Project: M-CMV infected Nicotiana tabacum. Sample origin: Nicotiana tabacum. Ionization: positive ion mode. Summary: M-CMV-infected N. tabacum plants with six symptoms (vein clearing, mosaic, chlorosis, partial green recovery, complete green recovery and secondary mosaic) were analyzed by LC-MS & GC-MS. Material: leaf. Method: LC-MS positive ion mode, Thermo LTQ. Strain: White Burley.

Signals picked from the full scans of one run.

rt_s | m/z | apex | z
173 | 440.2 | 3.5e4 | -
173 | 359.2 | 1.3e4 | -
173 | 286.2 | 1.9e4 | -
173 | 373.3 | 1.5e4 | -
173 | 368.2 | 1.4e4 | -
173 | 416.3 | 1.3e4 | -
173 | 256.2 | 1.3e4 | -
173 | 249.1 | 1.2e4 | -
173 | 387.7 | 1.2e4 | -
173 | 238.2 | 1.1e4 | -
173 | 462.4 | 1.1e4 | -
174 | 222.1 | 4.7e4 | -
174 | 484.5 | 4.3e4 | 1
174 | 209.2 | 3.6e4 | -
174 | 219.1 | 2.6e4 | -
174 | 178.1 | 2.3e4 | -
174 | 229.1 | 1.2e4 | -
174 | 395.2 | 1.2e4 | -
174 | 166.0 | 5.3e4 | -
174 | 705.5 | 3.5e4 | 1
174 | 149.1 | 2.6e4 | -
174 | 230.1 | 2.0e4 | -
174 | 213.0 | 2.0e4 | -
174 | 227.1 | 2.0e4 | -
174 | 317.3 | 1.9e4 | -
174 | 235.1 | 1.8e4 | -
174 | 321.4 | 1.2e4 | -
175 | 522.8 | 1.1e4 | -
175 | 217.1 | 4.7e4 | -
175 | 392.1 | 3.2e4 | -
175 | 506.2 | 1.3e4 | -
176 | 92.1 | 3.3e4 | -
176 | 85.1 | 3.0e4 | -
176 | 423.2 | 4.8e4 | -
176 | 445.3 | 4.1e4 | 1
176 | 270.2 | 1.3e4 | -
177 | 447.3 | 1.3e4 | -
177 | 528.4 | 1.1e4 | 1
177 | 404.1 | 4.6e4 | 1
177 | 365.2 | 3.0e4 | 1
177 | 125.0 | 1.8e4 | -
177 | 360.2 | 1.2e4 | -
177 | 126.1 | 1.2e4 | -
177 | 462.2 | 1.1e4 | -
178 | 399.3 | 4.3e4 | 1
178 | 263.0 | 1.5e4 | -
178 | 364.2 | 1.2e4 | -
178 | 480.0 | 1.2e4 | -
179 | 482.3 | 1.9e4 | -
179 | 369.1 | 1.7e4 | -
179 | 328.4 | 1.4e4 | -
179 | 82.3 | 1.3e4 | -
179 | 522.0 | 5.7e4 | -
179 | 275.1 | 3.7e4 | -
179 | 319.0 | 3.3e4 | -
179 | 375.1 | 3.3e4 | -
179 | 431.3 | 2.9e4 | -
179 | 376.2 | 1.6e4 | -
179 | 330.1 | 1.6e4 | -
179 | 575.5 | 1.6e4 | -
179 | 359.3 | 1.5e4 | -
179 | 578.5 | 1.4e4 | -
179 | 796.0 | 1.3e4 | -
179 | 782.2 | 1.2e4 | -
179 | 614.9 | 1.1e4 | -
179 | 585.9 | 1.0e4 | -
179 | 523.2 | 5.8e4 | -
179 | 317.0 | 4.7e4 | 1
179 | 487.6 | 3.8e4 | -
179 | 276.6 | 2.9e4 | -
179 | 627.0 | 2.6e4 | -
179 | 629.1 | 2.3e4 | -
179 | 731.2 | 2.3e4 | 1
179 | 579.0 | 2.1e4 | -
179 | 634.2 | 2.0e4 | 1
179 | 512.8 | 1.5e4 | -
179 | 290.2 | 1.5e4 | -
179 | 329.2 | 1.5e4 | -
179 | 510.2 | 1.5e4 | -
179 | 787.1 | 1.4e4 | -
179 | 785.9 | 1.3e4 | -
179 | 735.6 | 1.2e4 | -
179 | 462.7 | 1.1e4 | -
179 | 592.9 | 1.1e4 | -
179 | 306.1 | 1.1e4 | -
179 | 785.0 | 1.0e4 | -
179 | 574.1 | 1.0e4 | -
180 | 374.4 | 4.5e4 | -
180 | 523.7 | 3.8e4 | 1
180 | 216.1 | 3.5e4 | -
180 | 630.0 | 2.6e4 | 1
180 | 587.9 | 2.0e4 | -
180 | 659.6 | 1.5e4 | -
180 | 430.2 | 1.1e4 | -
180 | 428.3 | 1.1e4 | -
180 | 505.2 | 1.1e4 | -
180 | 589.8 | 1.1e4 | -
180 | 632.0 | 2.1e4 | -
180 | 427.4 | 1.6e4 | -
180 | 346.2 | 1.4e4 | -
180 | 504.1 | 1.3e4 | -
181 | 409.3 | 4.9e4 | 1
181 | 130.1 | 1.7e4 | -
181 | 462.2 | 1.5e4 | -
181 | 403.2 | 1.5e4 | -
181 | 795.0 | 1.2e4 | -
181 | 576.2 | 1.1e4 | -
181 | 404.0 | 4.4e4 | -
181 | 464.3 | 3.0e4 | 1
181 | 303.5 | 2.2e4 | -
181 | 536.0 | 1.2e4 | -
182 | 215.0 | 3.2e4 | -
182 | 220.1 | 3.1e4 | -
182 | 604.0 | 1.3e4 | -
182 | 415.1 | 5.0e4 | 1
182 | 105.1 | 3.9e4 | -
182 | 212.2 | 3.7e4 | -
182 | 392.1 | 3.2e4 | -
182 | 314.0 | 2.1e4 | -
182 | 559.5 | 1.7e4 | 1
182 | 537.0 | 1.3e4 | -
182 | 327.1 | 1.2e4 | -
182 | 445.0 | 1.1e4 | -
182 | 525.5 | 1.0e4 | -
182 | 519.2 | 5.3e4 | 1
182 | 142.1 | 5.1e4 | -
182 | 606.9 | 3.4e4 | 1
182 | 606.0 | 2.8e4 | -
182 | 559.2 | 2.2e4 | 1
182 | 86.3 | 2.1e4 | -
182 | 553.2 | 1.8e4 | -
182 | 605.0 | 1.6e4 | -
182 | 403.5 | 1.5e4 | -
182 | 569.2 | 1.4e4 | 1
182 | 454.3 | 1.4e4 | -
182 | 113.1 | 1.3e4 | -
182 | 141.1 | 1.1e4 | -
183 | 389.1 | 2.0e4 | -
183 | 442.1 | 1.8e4 | -
183 | 363.7 | 1.0e4 | -
183 | 793.8 | 2.5e4 | -
183 | 443.5 | 2.5e4 | -
183 | 404.3 | 2.0e4 | -
183 | 190.1 | 2.0e4 | -
183 | 400.4 | 1.9e4 | -
183 | 473.2 | 1.6e4 | 1
183 | 800.2 | 1.3e4 | 1
183 | 489.2 | 1.3e4 | -
184 | 403.2 | 1.5e4 | -
184 | 509.4 | 1.3e4 | -
184 | 307.3 | 1.3e4 | -
184 | 256.1 | 2.5e4 | -
184 | 258.1 | 1.3e4 | -
185 | 496.4 | 3.9e4 | -
185 | 138.0 | 2.5e4 | -
185 | 497.4 | 2.4e4 | 1
185 | 370.1 | 6.1e4 | 1
185 | 162.1 | 2.8e4 | -
186 | 736.2 | 5.0e4 | -
186 | 492.2 | 1.3e4 | -
186 | 351.3 | 1.2e4 | -
186 | 736.8 | 2.1e4 | -
186 | 768.2 | 1.9e4 | -
186 | 294.2 | 1.6e4 | -
186 | 668.6 | 1.4e4 | -
186 | 231.1 | 1.1e4 | -
186 | 313.6 | 1.5e4 | -
186 | 743.7 | 1.5e4 | -
186 | 669.1 | 1.0e4 | -
187 | 271.3 | 1.3e4 | -
187 | 295.2 | 3.4e4 | -
187 | 266.1 | 3.3e4 | -
187 | 282.3 | 2.5e4 | -
187 | 442.5 | 2.2e4 | -
187 | 432.2 | 1.3e4 | -
188 | 423.2 | 3.6e4 | 1
188 | 121.0 | 1.6e4 | -
188 | 346.2 | 5.5e4 | -
188 | 347.3 | 2.8e4 | -
188 | 418.2 | 2.6e4 | 1
188 | 286.3 | 2.2e4 | -
188 | 123.0 | 1.9e4 | -
188 | 348.2 | 1.4e4 | -
188 | 126.0 | 1.3e4 | -
189 | 536.5 | 3.7e4 | -
189 | 308.7 | 1.2e4 | -
189 | 411.5 | 2.4e4 | -
189 | 148.0 | 2.3e4 | -
189 | 191.1 | 1.9e4 | -
189 | 125.0 | 1.7e4 | -
189 | 257.1 | 1.5e4 | -
190 | 559.3 | 5.5e4 | 1
190 | 238.2 | 4.4e4 | -
190 | 295.9 | 3.5e4 | -
190 | 356.0 | 3.2e4 | 1
190 | 340.2 | 2.4e4 | 1
190 | 176.1 | 1.9e4 | -
190 | 127.1 | 1.8e4 | -
190 | 103.0 | 1.8e4 | -
190 | 553.1 | 1.7e4 | -
